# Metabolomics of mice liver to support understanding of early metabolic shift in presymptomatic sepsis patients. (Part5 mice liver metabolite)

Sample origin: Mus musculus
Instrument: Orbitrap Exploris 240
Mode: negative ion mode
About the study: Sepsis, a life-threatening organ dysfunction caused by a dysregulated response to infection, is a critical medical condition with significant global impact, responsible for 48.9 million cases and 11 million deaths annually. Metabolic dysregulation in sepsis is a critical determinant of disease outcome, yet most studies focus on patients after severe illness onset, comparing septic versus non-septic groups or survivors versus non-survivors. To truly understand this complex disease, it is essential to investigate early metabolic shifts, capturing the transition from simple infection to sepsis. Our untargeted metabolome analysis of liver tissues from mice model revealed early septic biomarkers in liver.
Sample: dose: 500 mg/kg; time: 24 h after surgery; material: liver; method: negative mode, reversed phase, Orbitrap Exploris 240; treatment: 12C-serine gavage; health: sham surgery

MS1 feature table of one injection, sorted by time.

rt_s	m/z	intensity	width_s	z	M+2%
747	611.718	3.2e4	11	-	-
747	223.901	1.2e5	8	-	-
747	304.915	4.5e4	9	-	-
747	474.781	4.3e4	61	-	-
747	463.890	3.9e4	85	-	-
747	672.780	3.7e4	5	-	-
747	204.974	3.6e4	18	-	-
747	203.074	3.4e4	9	-	-
748	407.879	4.3e4	18	-	-
748	426.103	3.2e4	8	-	-
748	507.835	3.1e4	5	-	-
749	384.874	4.2e4	30	-	-
749	89.941	3.6e4	22	-	-
749	156.895	3.5e4	19	-	-
749	166.994	3.4e4	37	-	-
749	320.834	3.2e4	18	-	-
749	102.933	9.1e4	5	-	-
749	308.864	4.9e4	12	-	-
749	181.907	3.1e4	5	-	-
750	414.851	3.8e4	17	-	-
751	251.915	3.9e4	92	-	-
751	145.924	1.8e5	3	-	-
751	134.895	1.7e5	3	-	-
751	199.851	1.6e5	6	-	-
751	527.808	1.6e5	2	-	-
751	219.951	1.5e5	5	-	-
751	500.784	1.4e5	4	-	-
751	241.914	1.4e5	3	-	-
751	225.799	1.0e5	3	-	-
751	597.790	1.0e5	5	-	-
751	184.856	9.3e4	4	-	-
751	142.929	8.5e4	4	-	-
751	262.859	5.9e4	17	-	-
751	550.800	5.0e4	14	-	-
751	321.872	4.9e4	5	-	-
751	489.826	4.7e4	109	-	-
751	158.939	4.4e4	89	-	-
751	176.949	4.1e4	36	-	-
751	114.949	3.6e4	23	-	-
751	418.846	3.4e4	9	-	-
751	174.952	3.4e4	22	-	-
751	238.859	3.2e4	13	-	-
751	130.940	3.1e4	15	-	-
752	325.907	3.4e4	11	-	-
752	594.838	3.1e4	7	-	-
752	306.859	3.0e4	7	-	-
753	544.819	4.0e4	3	-	-
753	477.778	3.0e4	5	-	-
753	394.818	3.0e4	8	-	-
753	206.855	4.3e4	28	-	-
753	452.923	4.1e4	38	-	-
753	266.896	3.8e4	36	-	-
753	275.879	3.3e4	8	-	-
753	270.971	3.2e4	7	-	-
753	193.997	3.2e4	15	-	-
754	102.934	7.4e4	5	-	-
754	333.864	3.2e4	11	-	-
755	468.816	3.5e4	11	-	-
757	102.934	7.0e4	10	-	-
757	261.881	4.0e4	8	-	-
757	221.954	3.9e4	6	-	-
757	155.897	3.6e4	30	-	-
757	187.097	3.3e4	5	-	-
757	355.849	3.7e4	11	-	-
757	290.937	3.2e4	7	-	-
758	131.944	3.2e4	5	-	-
758	319.890	3.0e4	4	-	-
759	327.831	4.1e4	47	-	-
759	619.767	3.6e4	20	-	-
759	224.909	4.1e4	27	-	-
759	297.925	4.0e4	99	-	-
759	173.876	3.9e4	39	-	-
759	325.907	3.2e4	3	-	-
759	498.851	3.1e4	9	-	-
760	624.756	4.5e4	8	-	-
760	166.994	3.8e4	11	-	-
760	231.924	3.0e4	9	-	-
761	318.798	3.9e4	16	-	-
761	271.874	4.6e4	109	-	-
761	541.824	3.8e4	20	-	-
761	203.074	3.4e4	18	-	-
762	219.951	1.3e5	14	-	-
762	582.881	3.9e4	9	-	-
762	418.846	3.6e4	3	-	-
762	526.183	3.0e4	7	-	-
762	328.890	2.9e4	17	-	-
762	426.828	2.9e4	13	-	-
763	223.901	1.4e5	34	-	-
763	308.864	4.5e4	8	-	-
763	494.817	3.1e4	6	-	-
763	744.784	3.0e4	8	-	-
763	464.804	3.0e4	16	-	-
763	350.858	3.0e4	14	-	-
763	417.849	3.5e4	28	-	-
764	178.904	4.3e4	18	-	-
764	778.711	4.0e4	10	-	-
764	178.961	3.2e4	22	-	-
764	131.944	3.0e4	5	-	-
764	104.929	5.0e4	136	-	-
764	672.780	4.4e4	22	-	-
764	119.033	3.4e4	7	-	-
764	454.135	3.1e4	5	-	-
764	314.848	3.1e4	6	-	-
764	403.849	3.0e4	11	-	-
764	128.871	3.0e4	12	-	-
764	236.920	2.9e4	24	-	-
765	325.907	3.8e4	3	-	-
765	187.097	3.6e4	8	-	-
765	221.843	3.0e4	8	-	-
766	426.104	3.8e4	6	-	-
766	669.749	3.6e4	21	-	-
766	102.934	7.6e4	3	-	-
766	270.971	4.8e4	27	-	-
766	147.935	3.6e4	12	-	-
766	193.839	3.4e4	20	-	-
766	527.808	3.3e4	12	-	-
767	209.919	3.9e4	11	-	-
767	597.790	3.7e4	18	-	-
767	228.897	3.5e4	24	-	-
767	519.778	3.4e4	20	-	-
767	539.860	3.4e4	8	-	-
767	369.878	3.4e4	8	-	-
767	394.818	3.1e4	9	-	-
768	219.951	1.2e5	3	-	-
768	181.907	3.5e4	14	-	-
768	657.717	3.3e4	22	-	-
768	466.797	3.2e4	6	-	-
768	136.984	5.3e4	60	-	-
768	155.897	4.0e4	20	-	-
768	186.934	3.6e4	34	-	-
768	464.164	3.3e4	12	-	-
768	402.851	3.0e4	12	-	-
768	507.876	3.0e4	16	-	-
769	290.890	4.1e4	5	-	-
769	266.896	4.1e4	10	-	-
769	407.879	3.4e4	14	-	-
769	591.762	3.2e4	11	-	-
770	553.876	3.6e4	25	-	-
771	219.951	1.1e5	6	-	-
772	100.954	3.2e4	6	-	-
772	744.784	3.2e4	5	-	-
772	233.890	3.5e4	5	-	-
772	522.776	3.1e4	5	-	-
773	347.841	3.1e4	5	-	-
774	462.878	6.0e4	7	-	-
774	738.767	5.2e4	109	-	-
774	84.991	3.5e4	9	-	-
774	624.707	3.3e4	7	-	-
774	204.974	3.2e4	7	-	-
774	790.696	3.3e4	6	-	-
774	398.887	3.1e4	15	-	-
776	292.883	4.2e4	15	-	-
776	114.949	3.9e4	6	-	-
776	493.819	3.0e4	4	-	-
776	219.951	1.1e5	3	-	-
776	285.853	4.2e4	49	-	-
777	212.921	5.7e4	12	-	-
777	342.854	4.1e4	60	-	-
777	158.893	3.1e4	5	-	-
778	349.867	6.9e4	11	-	-
778	223.951	5.7e4	26	-	-
778	418.846	5.1e4	13	-	-
778	89.941	4.2e4	34	-	-
778	230.905	3.5e4	7	-	-
778	654.720	3.5e4	14	-	-
778	437.814	3.1e4	17	-	-
778	617.768	3.9e4	7	-	-
778	199.887	3.5e4	22	-	-
779	149.004	4.8e4	134	-	-
779	308.864	4.5e4	11	-	-
779	224.909	3.9e4	13	-	-
779	321.872	3.4e4	7	-	-
780	522.776	3.5e4	16	-	-
780	181.907	3.2e4	7	-	-
780	287.939	3.1e4	7	-	-
780	148.939	3.1e4	5	-	-
780	536.166	7.2e4	5	-	-
780	546.195	4.8e4	3	-	-
780	756.025	3.9e4	5	-	-
781	474.193	1.2e5	7	-	-
781	477.141	1.2e5	5	-	-
781	766.054	8.1e4	5	1	-
781	487.170	6.6e4	7	-	-
781	429.267	4.8e4	5	-	-
781	479.138	3.4e4	5	-	-
781	100.953	3.3e4	21	-	-
781	214.880	3.2e4	9	-	-
781	330.899	3.0e4	6	-	-
782	526.137	4.1e4	4	-	-
782	166.994	3.4e4	7	-	-
782	154.974	3.5e4	7	-	-
782	130.984	3.5e4	23	-	-
783	288.936	4.2e4	45	-	-
783	294.880	2.9e4	5	-	-
784	266.896	4.1e4	15	-	-
784	468.816	3.2e4	27	-	-
784	860.678	3.3e4	9	-	-
784	482.811	3.1e4	11	-	-
785	541.824	3.1e4	8	-	-
785	178.904	3.0e4	8	-	-
